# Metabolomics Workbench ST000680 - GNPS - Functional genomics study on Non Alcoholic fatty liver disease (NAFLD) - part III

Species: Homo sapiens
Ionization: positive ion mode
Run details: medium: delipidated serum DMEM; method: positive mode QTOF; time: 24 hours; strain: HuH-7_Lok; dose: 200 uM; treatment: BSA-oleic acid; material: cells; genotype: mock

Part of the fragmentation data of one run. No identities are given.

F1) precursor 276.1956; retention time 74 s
69.0704(155); 71.0504(1973); 113.0948(449); 120.0399(94); 120.0498(141); 129.0560(156); 148.0747(1113); 161.0955(196); 174.0980(146); 216.1379(5488); 220.1422(153); 234.1860(390); 241.1579(107); 258.2821(110); 259.1614(322); 259.1983(97); 259.2175(221); 276.1950(10000)

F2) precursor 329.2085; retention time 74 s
57.0709(68); 71.0845(65); 88.1100(61); 98.9838(429); 149.1300(71); 174.9876(237); 176.9901(103); 193.0985(81); 211.2036(110); 251.0018(61); 252.9987(361); 268.2635(5796); 269.1551(85); 294.2043(89); 294.2205(66); 312.2140(388); 312.2694(228); 329.2089(10000)

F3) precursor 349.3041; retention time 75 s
59.0624(4709); 71.0609(420); 83.0831(212); 91.0548(222); 141.1261(184); 145.0999(140); 149.0224(260); 233.1448(177); 258.2673(187); 288.9837(264); 289.1889(198); 296.9160(434); 331.2210(212); 331.2325(141); 332.0018(282); 332.2583(141); 332.2698(565); 349.3048(10000)

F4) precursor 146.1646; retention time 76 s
55.0592(201); 58.0673(576); 72.0824(9385); 75.0927(355); 84.0806(1882); 104.9935(278); 112.1118(3403); 129.1397(2301); 146.1644(10000)

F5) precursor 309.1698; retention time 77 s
57.0742(376); 71.0867(382); 85.1021(240); 89.0609(1321); 90.0648(541); 105.0694(236); 133.0631(1632); 133.0853(533); 134.0883(506); 151.0969(4060); 152.0995(2568); 159.1157(395); 201.0855(235); 231.1007(1565); 249.1118(867); 291.2485(297); 292.2559(10000); 309.1742(1147)

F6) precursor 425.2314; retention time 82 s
59.0627(675); 83.0892(405); 88.1090(556); 105.0659(456); 133.0641(10000); 133.1027(855); 135.0785(2349); 177.1257(1550); 187.1129(811); 233.1179(1132); 249.1203(3042); 258.9116(715); 291.1519(4045); 324.2146(801); 365.1859(850); 365.1977(2752); 384.2038(581); 407.3298(2094)

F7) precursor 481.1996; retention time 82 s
184.0739(75); 338.9620(136); 420.8977(151); 421.1569(113); 463.3087(159); 464.3620(119); 481.1954(10000)

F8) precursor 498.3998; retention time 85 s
89.0615(329); 127.0000(121); 133.0847(453); 177.1106(319); 184.0718(1315); 185.0741(703); 186.0779(453); 199.2070(237); 243.2305(167); 283.1788(191); 287.2626(304); 327.2006(1001); 372.9536(116); 372.9779(150); 463.3658(129); 480.3323(118); 481.3787(2839); 498.4015(10000)

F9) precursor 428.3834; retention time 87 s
59.0622(2479); 88.1138(325); 267.1627(6724); 268.1613(138); 308.1862(280); 327.1848(2532); 368.2017(315); 368.2387(318); 368.2950(144); 387.2068(141); 387.2795(147); 392.3072(792); 410.2928(158); 411.1696(133); 411.1841(158); 411.2082(158); 411.3356(152); 428.3832(10000)

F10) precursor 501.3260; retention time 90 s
59.0626(326); 81.0438(76); 122.0696(2152); 126.0374(95); 225.0492(63); 273.1779(279); 313.2812(112); 380.2556(2261); 441.1339(133); 501.3253(10000)

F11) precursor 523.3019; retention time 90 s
86.0983(120); 124.9987(146); 184.0720(4219); 185.0752(966); 258.1117(111); 273.1765(107); 340.3003(73); 505.3469(584); 521.6420(65); 521.6994(147); 523.3037(10000)

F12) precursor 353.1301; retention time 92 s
59.0651(359); 74.0974(617); 157.0989(167); 161.0974(211); 173.1341(329); 203.1488(237); 223.0909(199); 251.1772(396); 252.1311(212); 279.2406(167); 292.9803(285); 292.9900(513); 295.1962(458); 335.2364(305); 335.3108(183); 336.2502(428); 336.3033(489); 353.1318(10000)

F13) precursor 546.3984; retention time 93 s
86.0963(182); 89.0604(183); 124.9995(254); 133.0853(441); 165.0924(185); 177.1094(204); 184.0720(10000); 209.1205(196); 247.2040(403); 291.2334(1002); 315.1916(190); 335.2519(380); 403.2328(1001); 487.2639(388); 528.3493(583); 529.3728(5175)

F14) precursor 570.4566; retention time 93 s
71.0873(95); 89.0598(96); 133.0820(97); 157.1561(128); 177.1110(86); 184.0725(266); 185.1937(223); 229.2122(191); 245.2096(155); 273.2386(365); 303.2513(181); 361.2955(119); 419.3263(106); 419.3488(106); 431.1363(94); 477.3873(137); 553.4326(1257); 570.4525(10000)

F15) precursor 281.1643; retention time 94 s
58.0744(155); 65.0394(151); 84.0784(177); 121.0305(529); 122.0353(328); 123.0318(433); 147.1149(156); 149.0237(5854); 150.0267(7300); 151.0274(10000); 180.1005(216); 205.0847(508); 206.0924(936); 207.0897(1854); 240.0958(249); 245.2256(151); 263.2362(156); 281.1647(3564)

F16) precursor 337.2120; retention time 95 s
59.0629(10000); 152.1055(148); 214.9528(117); 216.9435(177); 216.9674(118); 236.1457(338); 254.1523(159); 279.0862(284); 279.1059(150); 320.2886(304); 337.2112(6182)

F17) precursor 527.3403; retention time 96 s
81.0465(67); 89.0620(56); 122.0704(2340); 126.0356(160); 133.0885(59); 229.2153(81); 406.2764(2493); 509.4072(51); 510.3923(132); 510.4097(247); 527.3369(10000)

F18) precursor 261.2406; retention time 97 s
89.0680(721); 98.9761(7493); 99.9800(2929); 107.0700(1582); 119.0870(556); 140.0068(3919); 141.0074(2117); 149.0541(311); 158.9980(2409); 159.0348(482); 159.1146(321); 159.9994(2578); 160.0390(1289); 201.0261(1986); 201.0584(2709); 201.0724(722); 244.1963(1592); 261.2390(10000)

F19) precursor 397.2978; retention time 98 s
119.0239(3328); 119.0901(6437); 121.0667(2685); 133.0629(2815); 142.0754(1940); 147.0851(1973); 149.0257(1987); 207.1032(2342); 209.1159(1765); 211.1453(3548); 217.1215(1199); 251.1788(1935); 267.2837(2660); 271.1570(10000); 338.1633(1496); 359.3506(3800); 379.2960(4640); 379.3274(2377)

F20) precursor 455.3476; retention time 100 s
59.0627(1820); 88.1134(4056); 119.0856(1280); 145.1090(221); 155.0060(286); 283.2861(464); 313.2707(1248); 314.2754(10000); 350.3038(5580); 373.2076(267); 394.2294(913); 394.2396(593); 395.1691(366); 395.2106(914); 414.2685(1373); 420.3547(283); 437.2751(1667); 437.3039(1009)

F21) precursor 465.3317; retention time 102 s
59.0631(1973); 189.0991(128); 209.0734(135); 220.1236(190); 235.1368(107); 235.1499(138); 235.1576(72); 266.1506(152); 301.1300(263); 315.1489(248); 315.1627(124); 322.3102(168); 405.2432(282); 447.2719(444); 447.3962(148); 465.3317(10000)

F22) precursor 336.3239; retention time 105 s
59.0606(212); 71.0861(287); 81.0711(521); 89.0600(1633); 114.0910(277); 119.0886(212); 123.1193(269); 133.0868(1316); 137.0944(417); 151.0957(8428); 184.1685(198); 212.2049(283); 231.2083(246); 234.9123(199); 240.2378(201); 301.2908(787); 319.2886(7217); 336.3210(10000)

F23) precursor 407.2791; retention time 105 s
59.0619(311); 69.0707(598); 71.0869(363); 111.1212(320); 121.0272(362); 129.1252(287); 133.0824(396); 149.0234(10000); 167.0318(2200); 239.1457(2352); 261.1445(1063); 265.2056(330); 279.1630(1527); 347.2177(754); 389.2764(399); 389.3369(399); 390.2327(300); 407.2739(7290)

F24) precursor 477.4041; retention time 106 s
59.0622(2211); 71.0648(245); 133.0860(201); 165.0336(261); 183.0361(628); 229.0093(746); 361.0969(441); 434.2379(484); 435.1604(182); 442.3151(488); 460.2885(871); 460.3233(124); 475.9007(380); 477.4017(10000)

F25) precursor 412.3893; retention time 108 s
59.0625(2766); 88.1081(61); 88.1174(61); 100.1107(195); 102.1297(164); 133.0657(188); 153.0968(161); 253.1475(207); 269.2639(374); 293.1749(557); 352.2164(183); 353.2703(245); 368.3297(187); 377.2942(253); 395.2981(194); 395.4075(65); 412.3863(10000)

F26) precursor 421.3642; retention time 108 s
59.0639(2178); 88.1134(104); 143.1581(398); 154.9308(276); 256.9795(800); 300.9997(192); 314.0165(294); 326.0397(300); 338.9550(204); 338.9758(510); 361.1507(1211); 374.3296(322); 403.3370(334); 404.3464(501); 421.3641(10000)

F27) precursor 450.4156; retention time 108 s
59.0648(369); 88.1132(5361); 239.1735(836); 283.1640(657); 283.2623(303); 307.1056(421); 307.1328(526); 351.2993(450); 379.3147(468); 397.3024(1436); 397.3249(1196); 415.3255(978); 433.1517(1499); 433.1769(375); 433.2354(1606); 433.2563(1410); 433.3267(500); 450.4118(10000)

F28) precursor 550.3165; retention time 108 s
119.0847(3403); 124.9966(516); 133.0656(1051); 135.0840(384); 175.0634(370); 184.0728(5584); 235.1356(945); 237.1683(1582); 272.2527(545); 279.1190(357); 281.1414(516); 297.1285(303); 309.1327(917); 399.1880(352); 399.2218(352); 413.1943(1207); 533.2407(610); 533.2935(10000)

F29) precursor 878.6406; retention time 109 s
133.0852(204); 177.1142(179); 184.0734(77); 492.3409(63); 544.3393(149); 577.5298(170); 578.4999(102); 578.5201(153); 579.5185(85); 579.5414(290); 605.5350(453); 679.3918(55); 679.4116(258); 679.4395(258); 861.5970(229); 861.6356(249); 878.6385(10000)

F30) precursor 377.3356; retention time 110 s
59.0608(2855); 59.0688(1170); 98.9738(627); 99.0941(784); 154.9295(305); 160.9862(518); 205.1268(234); 214.9456(359); 217.0547(1719); 235.0545(250); 256.9632(10000); 261.0390(1828); 261.0536(396); 274.9712(406); 279.0480(273); 317.0239(862); 317.1364(582); 359.2852(310)
